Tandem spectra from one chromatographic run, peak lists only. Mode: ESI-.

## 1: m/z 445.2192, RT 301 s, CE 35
[68.890, 5.4%], [68.995, 36.8%], [104.954, 7.8%], [108.042, 5.5%], [112.985, 100.0%], [165.972, 5.6%], [274.933, 7.1%], [297.674, 5.7%], [308.090, 5.0%], [384.986, 6.4%]

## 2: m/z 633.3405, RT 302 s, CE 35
[298.111, 73.8%], [374.266, 83.7%], [377.811, 77.0%], [456.086, 79.1%], [539.082, 79.2%], [630.607, 100.0%]

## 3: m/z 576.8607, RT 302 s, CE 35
[139.834, 27.9%], [174.955, 78.0%], [219.107, 32.3%], [223.906, 24.8%], [282.251, 31.8%], [304.912, 100.0%], [339.070, 29.8%], [411.277, 29.1%]

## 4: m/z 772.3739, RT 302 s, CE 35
[100.933, 86.2%], [115.920, 52.8%], [158.974, 80.7%], [348.418, 34.1%], [462.284, 51.5%], [500.402, 34.9%], [594.380, 100.0%], [625.821, 33.5%], [720.263, 34.0%], [726.474, 40.8%]

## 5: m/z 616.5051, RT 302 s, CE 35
[99.920, 8.3%], [124.960, 7.3%], [133.912, 6.5%], [235.277, 6.6%], [258.008, 6.9%], [284.860, 6.6%], [375.238, 21.5%], [462.282, 8.5%], [480.296, 100.0%], [570.345, 90.4%]

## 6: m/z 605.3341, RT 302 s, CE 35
[85.876, 13.5%], [100.933, 100.0%], [115.920, 68.8%], [124.951, 16.1%], [158.975, 93.3%], [186.067, 18.1%], [216.943, 17.6%], [299.138, 15.6%], [371.288, 16.4%]

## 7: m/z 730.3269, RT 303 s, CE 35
[100.934, 37.2%], [149.843, 14.8%], [158.975, 25.9%], [268.813, 13.3%], [375.240, 17.3%], [407.057, 14.5%], [462.288, 86.8%], [552.338, 55.4%], [594.382, 25.2%], [684.436, 100.0%]

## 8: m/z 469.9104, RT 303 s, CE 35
[73.989, 52.4%], [129.975, 100.0%], [134.821, 51.4%], [153.903, 54.0%], [160.042, 57.3%], [175.130, 56.6%], [176.917, 52.2%], [212.073, 53.8%], [220.171, 51.2%], [236.247, 51.7%]

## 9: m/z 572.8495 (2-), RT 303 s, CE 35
[147.298, 23.0%], [147.307, 39.3%], [147.317, 43.4%], [147.326, 20.8%], [147.335, 17.6%], [173.407, 100.0%], [174.955, 21.5%], [461.139, 16.2%], [480.294, 18.3%], [990.707, 15.8%]

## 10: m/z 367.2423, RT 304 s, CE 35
[81.019, 18.2%], [84.093, 19.3%], [183.049, 19.6%], [199.044, 28.9%], [224.076, 52.9%], [251.998, 22.0%], [266.014, 21.4%], [296.097, 74.7%], [324.092, 100.0%]

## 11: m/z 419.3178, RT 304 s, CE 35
[89.024, 100.0%], [141.940, 27.1%], [148.956, 46.2%], [256.302, 33.0%], [284.930, 42.3%], [290.304, 30.3%], [357.281, 56.1%], [380.048, 29.6%]

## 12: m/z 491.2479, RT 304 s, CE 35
[88.961, 8.5%], [100.933, 100.0%], [115.920, 49.8%], [141.838, 10.0%], [158.975, 74.5%], [331.266, 20.0%], [357.223, 9.8%], [445.353, 25.8%], [464.324, 10.4%], [469.376, 8.6%]

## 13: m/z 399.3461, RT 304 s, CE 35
[72.993, 16.2%], [75.969, 20.3%], [141.036, 19.4%], [174.190, 19.6%], [223.963, 19.5%], [309.311, 19.5%], [399.346, 100.0%]

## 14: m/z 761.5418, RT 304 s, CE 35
[168.042, 30.3%], [194.030, 11.1%], [202.021, 10.3%], [232.203, 11.6%], [386.684, 14.2%], [395.267, 12.8%], [491.731, 12.6%], [540.018, 13.5%], [583.598, 12.5%], [701.522, 100.0%]

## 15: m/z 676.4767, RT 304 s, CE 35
[169.186, 8.3%], [174.050, 8.4%], [195.801, 11.0%], [211.990, 9.5%], [393.837, 8.6%], [471.522, 8.7%], [576.018, 9.2%], [612.297, 10.0%], [630.471, 100.0%], [643.131, 8.9%]

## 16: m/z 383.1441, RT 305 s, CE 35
[64.065, 13.3%], [84.009, 23.3%], [89.094, 13.4%], [337.346, 100.0%]

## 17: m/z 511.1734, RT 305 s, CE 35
[102.956, 76.9%], [109.129, 21.6%], [112.137, 21.5%], [112.985, 23.8%], [137.090, 22.3%], [238.931, 59.8%], [309.364, 19.3%], [315.061, 29.2%], [333.072, 100.0%], [465.168, 61.1%]

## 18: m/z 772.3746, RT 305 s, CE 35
[100.933, 65.1%], [115.920, 45.0%], [158.975, 32.3%], [212.851, 22.1%], [246.908, 24.0%], [443.896, 22.6%], [462.283, 58.7%], [464.450, 25.2%], [594.380, 100.0%], [726.478, 79.6%]

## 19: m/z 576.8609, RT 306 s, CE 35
[146.959, 29.2%], [174.955, 53.4%], [281.247, 88.9%], [282.251, 80.6%], [293.210, 35.7%], [294.214, 50.6%], [304.912, 100.0%], [311.222, 52.0%], [312.225, 89.4%], [316.212, 30.6%]

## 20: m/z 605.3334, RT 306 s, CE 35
[100.933, 90.8%], [115.920, 44.7%], [158.975, 100.0%], [197.169, 12.2%], [221.252, 11.6%], [391.719, 12.0%], [524.334, 12.8%], [553.452, 13.0%], [562.908, 12.3%]

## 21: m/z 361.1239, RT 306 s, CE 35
[61.988, 100.0%], [107.042, 7.5%], [129.041, 7.0%], [295.342, 7.0%], [305.939, 8.3%], [320.185, 8.4%]

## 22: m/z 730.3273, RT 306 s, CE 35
[100.934, 46.5%], [158.976, 75.6%], [196.773, 21.2%], [401.728, 20.1%], [462.288, 90.2%], [552.338, 83.1%], [594.386, 83.6%], [684.436, 100.0%], [698.678, 19.7%], [724.069, 20.3%]

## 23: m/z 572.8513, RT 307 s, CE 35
[164.926, 100.0%], [174.955, 85.2%], [188.032, 69.7%], [205.015, 66.9%], [217.234, 72.7%], [230.278, 73.2%], [299.994, 62.7%], [355.276, 74.8%], [397.224, 64.9%], [436.879, 66.4%]

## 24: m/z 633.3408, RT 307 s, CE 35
[147.279, 15.0%], [147.297, 30.1%], [147.306, 47.4%], [147.317, 54.8%], [147.326, 20.1%], [147.335, 16.7%], [147.344, 17.7%], [173.404, 100.0%], [173.413, 27.0%], [413.609, 15.2%]

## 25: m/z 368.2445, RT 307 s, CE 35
[85.041, 15.7%], [199.044, 30.0%], [224.076, 38.7%], [232.219, 15.9%], [251.997, 24.1%], [258.076, 17.2%], [268.065, 15.7%], [296.096, 70.7%], [324.091, 100.0%], [328.107, 16.6%]

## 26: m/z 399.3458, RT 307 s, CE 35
[87.908, 18.6%], [200.078, 19.5%], [260.038, 21.0%], [399.346, 100.0%]

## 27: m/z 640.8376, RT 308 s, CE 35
[166.001, 78.7%], [186.940, 72.6%], [190.121, 83.2%], [281.347, 90.2%], [300.883, 71.4%], [300.902, 94.7%], [544.791, 100.0%]

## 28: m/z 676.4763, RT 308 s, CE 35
[130.035, 6.7%], [178.819, 5.9%], [195.935, 5.5%], [202.071, 7.8%], [353.093, 5.8%], [468.997, 6.9%], [630.472, 100.0%], [667.692, 6.4%], [676.477, 12.9%]

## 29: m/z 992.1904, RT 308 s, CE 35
[158.974, 97.0%], [240.171, 66.2%], [254.857, 100.0%], [278.143, 79.8%], [291.106, 68.2%], [322.190, 74.2%], [369.264, 77.7%], [407.330, 71.2%], [751.807, 83.5%], [974.821, 98.1%]

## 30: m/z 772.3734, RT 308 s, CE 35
[100.933, 84.0%], [115.920, 25.0%], [158.975, 66.9%], [346.725, 26.6%], [347.928, 25.5%], [358.975, 26.9%], [462.284, 66.1%], [594.381, 100.0%], [725.188, 31.2%], [726.479, 39.9%]

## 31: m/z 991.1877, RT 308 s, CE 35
[100.933, 100.0%], [115.920, 39.6%], [141.065, 26.2%], [158.974, 47.7%], [194.034, 32.4%], [213.118, 36.2%], [294.246, 34.4%], [381.152, 36.1%], [518.362, 34.2%], [964.960, 41.3%]

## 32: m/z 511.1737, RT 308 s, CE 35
[102.956, 52.2%], [238.869, 17.8%], [315.061, 22.9%], [333.071, 100.0%], [374.844, 23.2%], [465.169, 51.6%]

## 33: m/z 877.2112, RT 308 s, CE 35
[91.021, 48.8%], [149.009, 25.2%], [165.040, 77.7%], [166.039, 15.9%], [223.027, 100.0%], [224.028, 40.9%], [225.024, 54.8%], [239.058, 47.3%], [240.058, 25.7%], [603.535, 15.9%]

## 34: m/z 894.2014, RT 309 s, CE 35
[95.056, 51.2%], [96.950, 43.4%], [107.069, 54.5%], [114.886, 57.9%], [118.018, 64.7%], [141.947, 69.1%], [149.952, 64.2%], [171.989, 80.2%], [304.300, 89.3%], [304.874, 100.0%]

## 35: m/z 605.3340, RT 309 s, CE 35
[91.970, 14.7%], [100.933, 90.7%], [108.034, 16.4%], [115.920, 49.4%], [118.955, 17.7%], [125.027, 15.2%], [158.975, 100.0%], [287.949, 16.5%], [355.828, 15.4%], [569.135, 16.1%]

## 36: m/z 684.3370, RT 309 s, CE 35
[112.985, 100.0%], [119.944, 30.0%], [125.066, 49.0%], [154.077, 35.6%], [506.320, 72.0%], [568.521, 39.1%], [638.416, 45.4%]

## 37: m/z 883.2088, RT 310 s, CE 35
[145.025, 80.5%], [151.051, 78.5%], [158.107, 70.8%], [202.891, 79.7%], [216.811, 76.0%], [233.166, 83.0%], [352.799, 87.8%], [380.406, 100.0%], [480.992, 85.5%], [720.263, 98.6%]

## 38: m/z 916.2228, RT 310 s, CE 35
[127.110, 53.0%], [144.909, 49.2%], [208.837, 63.6%], [227.904, 62.9%], [381.816, 74.7%], [387.143, 81.2%], [389.201, 88.2%], [439.721, 74.7%], [452.025, 100.0%]

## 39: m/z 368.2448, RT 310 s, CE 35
[93.896, 17.2%], [101.114, 19.9%], [124.890, 18.5%], [199.045, 26.1%], [224.076, 60.4%], [256.830, 17.9%], [296.096, 68.7%], [324.092, 100.0%]

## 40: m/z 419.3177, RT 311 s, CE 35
[85.886, 42.8%], [89.024, 100.0%], [148.956, 71.6%], [195.906, 43.6%], [216.943, 95.5%], [223.829, 42.7%], [226.132, 43.7%], [357.282, 87.6%], [375.272, 42.0%], [406.417, 46.0%]

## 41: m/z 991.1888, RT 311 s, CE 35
[100.933, 99.9%], [104.930, 21.1%], [115.920, 98.9%], [124.039, 24.3%], [158.975, 100.0%], [311.992, 31.7%], [754.640, 34.3%], [792.037, 38.5%]

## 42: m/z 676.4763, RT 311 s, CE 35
[124.901, 14.9%], [126.065, 15.0%], [331.918, 17.2%], [440.759, 17.3%], [591.883, 17.1%], [630.472, 100.0%]

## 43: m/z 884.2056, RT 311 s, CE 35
[94.994, 41.7%], [131.950, 70.1%], [190.178, 77.8%], [202.247, 84.8%], [406.374, 95.9%], [464.109, 100.0%]

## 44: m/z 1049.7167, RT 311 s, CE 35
[297.277, 69.4%], [326.276, 70.5%], [367.990, 63.3%], [392.810, 64.5%], [396.138, 62.1%], [502.823, 63.5%], [615.281, 62.9%], [743.678, 68.3%], [834.794, 69.8%], [959.686, 100.0%]

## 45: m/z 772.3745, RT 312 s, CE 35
[100.933, 41.4%], [115.920, 24.0%], [129.115, 29.1%], [132.010, 22.1%], [158.975, 54.6%], [455.538, 34.3%], [461.434, 32.3%], [462.284, 41.8%], [594.384, 100.0%], [726.474, 59.9%]

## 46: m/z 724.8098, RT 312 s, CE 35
[92.871, 70.8%], [112.986, 60.7%], [206.183, 61.1%], [248.900, 100.0%], [452.864, 80.9%], [463.523, 61.0%], [499.719, 64.3%], [504.225, 60.7%], [542.839, 81.0%], [577.668, 70.3%]

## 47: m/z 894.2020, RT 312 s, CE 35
[114.966, 62.8%], [119.073, 60.7%], [125.011, 86.7%], [173.868, 81.5%], [218.202, 84.9%], [258.928, 84.3%], [538.283, 83.5%], [561.024, 97.2%], [683.282, 100.0%], [857.265, 92.7%]

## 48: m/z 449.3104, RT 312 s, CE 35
[82.840, 12.0%], [124.080, 12.7%], [173.405, 100.0%], [383.350, 22.9%]

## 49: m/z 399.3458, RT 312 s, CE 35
[65.915, 23.3%], [81.026, 22.3%], [103.076, 22.7%], [104.950, 21.8%], [220.177, 23.6%], [254.044, 22.6%], [340.317, 23.9%], [399.346, 100.0%]

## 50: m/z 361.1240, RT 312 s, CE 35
[61.988, 100.0%], [93.887, 8.2%], [122.003, 8.6%], [125.114, 7.8%], [145.012, 7.4%], [154.958, 7.9%], [223.058, 8.1%], [262.778, 7.6%], [275.883, 7.8%]

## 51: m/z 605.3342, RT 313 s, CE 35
[100.933, 100.0%], [107.033, 15.6%], [115.920, 30.4%], [155.078, 18.4%], [158.116, 15.7%], [158.975, 93.1%], [245.793, 16.3%], [352.159, 16.4%], [538.868, 16.8%], [592.323, 16.2%]

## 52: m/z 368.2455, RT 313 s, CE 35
[156.998, 24.2%], [179.019, 24.2%], [224.076, 65.2%], [268.066, 45.9%], [296.097, 65.3%], [324.092, 100.0%], [359.408, 18.8%]

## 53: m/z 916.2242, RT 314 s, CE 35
[115.104, 49.3%], [127.872, 57.7%], [185.799, 75.0%], [264.731, 76.9%], [265.854, 74.3%], [355.111, 89.6%], [578.138, 98.8%], [632.529, 95.4%], [781.078, 100.0%], [846.886, 85.4%]

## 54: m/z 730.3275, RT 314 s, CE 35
[100.933, 32.0%], [115.920, 27.9%], [158.975, 42.3%], [259.081, 27.7%], [397.449, 26.1%], [445.924, 25.8%], [462.289, 100.0%], [552.338, 74.5%], [594.385, 77.2%], [684.435, 90.1%]

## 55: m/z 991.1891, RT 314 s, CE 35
[100.933, 93.3%], [115.920, 44.8%], [125.055, 36.0%], [158.975, 100.0%], [231.833, 37.5%], [256.219, 36.3%], [287.153, 36.2%], [371.963, 42.1%], [743.644, 43.5%], [834.231, 38.9%]

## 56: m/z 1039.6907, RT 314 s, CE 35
[114.845, 60.3%], [114.855, 62.0%], [205.023, 87.4%], [205.781, 81.2%], [885.219, 100.0%]

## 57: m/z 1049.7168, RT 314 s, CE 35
[125.029, 32.5%], [142.882, 20.1%], [175.946, 29.9%], [231.893, 28.1%], [262.865, 30.7%], [495.241, 50.4%], [915.665, 60.0%], [959.685, 100.0%], [1003.720, 42.2%]

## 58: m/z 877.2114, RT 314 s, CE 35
[91.021, 34.8%], [149.008, 34.3%], [165.040, 59.2%], [223.027, 100.0%], [224.027, 50.6%], [225.024, 29.8%], [239.059, 28.7%], [241.056, 20.5%], [575.558, 18.8%], [697.770, 20.5%]

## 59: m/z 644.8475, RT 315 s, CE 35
[94.009, 38.9%], [174.955, 85.9%], [195.767, 36.8%], [282.045, 38.4%], [304.912, 100.0%], [375.190, 35.0%], [378.292, 43.5%], [382.716, 37.4%], [505.444, 38.4%]

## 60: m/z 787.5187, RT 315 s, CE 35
[97.910, 33.3%], [112.985, 100.0%], [124.938, 47.0%], [125.036, 40.8%], [132.965, 38.9%], [150.037, 40.9%], [151.902, 40.6%], [237.885, 61.7%], [390.479, 57.8%], [594.422, 76.8%]

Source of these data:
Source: Homo sapiens
MS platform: Obitrap ID-X Tribrid
Study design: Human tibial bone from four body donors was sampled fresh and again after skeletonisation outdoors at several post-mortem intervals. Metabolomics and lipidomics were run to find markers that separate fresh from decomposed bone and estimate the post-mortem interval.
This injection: time: 790 days post-mortem; material: tibial bone; decomposition stage: Skeletonised; method: HILIC, negative ESI, metabolomics; clinical group: deceased body donor
Dataset: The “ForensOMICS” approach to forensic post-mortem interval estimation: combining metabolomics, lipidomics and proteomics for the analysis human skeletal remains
